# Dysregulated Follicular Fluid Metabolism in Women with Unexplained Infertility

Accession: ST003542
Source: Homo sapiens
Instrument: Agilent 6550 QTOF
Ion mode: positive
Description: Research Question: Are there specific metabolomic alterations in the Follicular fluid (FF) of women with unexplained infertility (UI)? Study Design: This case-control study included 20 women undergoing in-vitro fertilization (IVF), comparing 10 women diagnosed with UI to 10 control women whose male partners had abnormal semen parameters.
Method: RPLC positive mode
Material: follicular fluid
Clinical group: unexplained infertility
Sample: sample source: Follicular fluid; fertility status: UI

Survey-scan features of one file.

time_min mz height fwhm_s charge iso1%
4.59 243.1186 4.8e3 29 - -
4.59 333.1453 3.6e3 37 - -
4.59 295.1532 3.6e3 27 - -
4.59 334.2203 3.3e3 44 - -
4.59 183.1007 2.8e3 67 - -
4.59 170.1173 2.4e3 87 - -
4.59 251.1617 1.4e3 37 - -
4.59 283.1515 1.4e3 32 - -
4.59 144.0579 1.4e3 17 - -
4.59 276.1794 1.4e3 45 - -
4.59 130.1211 7.7e2 27 - -
4.59 174.0546 7.2e2 52 - -
4.65 351.2833 6.9e3 24 1 18
4.65 117.0544 6.3e3 53 - -
4.65 318.2257 2.8e3 29 - -
4.65 282.1893 2.6e3 17 - -
4.65 338.1504 1.3e3 31 - -
4.73 408.2720 1.3e4 29 1 25
4.73 404.2621 6.5e3 24 1 19
4.73 110.0606 5.5e3 64 - -
4.73 298.2206 4.6e3 25 - -
4.73 327.1933 4.0e3 34 - -
4.73 171.1130 2.7e3 24 - -
4.73 385.1962 2.5e3 34 - -
4.73 460.2154 2.3e3 17 - -
4.73 112.0787 1.9e3 39 - -
4.73 270.1893 1.7e3 21 - -
4.73 317.1555 1.5e3 17 - -
4.73 508.1934 1.4e3 17 - -
4.73 299.1098 1.1e3 27 - -
4.80 446.2359 1.1e4 16 - -
4.80 301.1172 8.9e3 28 - -
4.80 363.1616 5.9e3 16 - -
4.80 125.0150 5.9e3 16 - -
4.80 207.0564 5.7e3 16 - -
4.80 189.1008 5.5e3 21 - -
4.80 348.2354 4.3e3 29 - -
4.80 345.2044 3.9e3 29 - -
4.80 120.0824 2.5e3 29 - -
4.80 336.2358 2.3e3 25 - -
4.80 266.1388 2.3e3 25 - -
4.80 144.1370 1.9e3 37 - -
4.80 320.2413 1.9e3 37 - -
4.80 123.0437 1.8e3 80 - -
4.80 288.1785 1.8e3 57 - -
4.80 297.1828 1.7e3 25 - -
4.80 297.1666 1.5e3 29 - -
4.80 224.1330 1.5e3 37 - -
4.80 353.1924 1.4e3 51 - -
4.80 320.2039 1.3e3 53 - -
4.80 270.1676 1.2e3 29 - -
4.80 355.1255 1.1e3 16 - -
4.80 184.0974 9.1e2 49 - -
4.80 132.0837 9.1e2 21 - -
4.87 273.1295 1.3e4 20 1 13
4.87 163.0737 8.4e3 38 1 10
4.87 174.1478 5.6e3 17 - -
4.87 347.1598 5.5e3 45 1 37
4.87 344.2050 4.2e3 20 - -
4.87 192.1380 3.5e3 66 - -
4.87 216.1577 3.2e3 20 - -
4.87 208.1323 3.1e3 69 - -
4.87 283.1072 2.7e3 25 - -
4.87 155.1424 1.3e3 42 - -
4.87 325.1626 1.2e3 68 - -
4.92 197.1526 1.2e4 20 - -
4.92 133.0849 1.1e4 39 - -
4.92 328.2304 8.6e3 12 - -
4.92 223.0950 6.8e3 28 - -
4.92 113.0958 6.6e3 15 - -
4.92 365.2270 6.4e3 47 1 24
4.92 151.0749 4.7e3 87 - -
4.92 182.1180 4.0e3 36 - -
4.92 145.0645 3.9e3 82 - -
4.92 125.0591 3.8e3 73 - -
4.92 163.0385 3.7e3 73 - -
4.92 284.1477 3.4e3 15 - -
4.92 156.1377 3.2e3 33 - -
4.92 265.1406 2.3e3 52 - -
4.92 285.1784 2.2e3 38 - -
4.92 206.1211 2.2e3 35 - -
4.92 321.1693 2.1e3 44 - -
4.92 198.1528 2.0e3 28 - -
4.92 260.2205 1.9e3 20 - -
4.92 161.0601 1.8e3 41 - -
5.01 268.1530 1.1e4 38 - -
5.01 121.0282 9.8e3 48 1 10
5.01 315.1328 9.7e3 41 1 21
5.01 151.1474 8.8e3 29 - -
5.01 223.1312 8.7e3 46 - -
5.01 142.1217 6.7e3 20 - -
5.01 332.2057 6.2e3 20 - -
5.01 116.1064 5.2e3 20 - -
5.01 167.1421 5.1e3 32 - -
5.01 374.2532 4.5e3 32 1 33
5.01 179.0669 4.4e3 113 - -
5.01 494.1895 4.2e3 24 - -
5.01 313.2134 3.8e3 28 - -
5.01 359.2172 3.1e3 24 - -
5.01 225.1481 2.9e3 106 - -
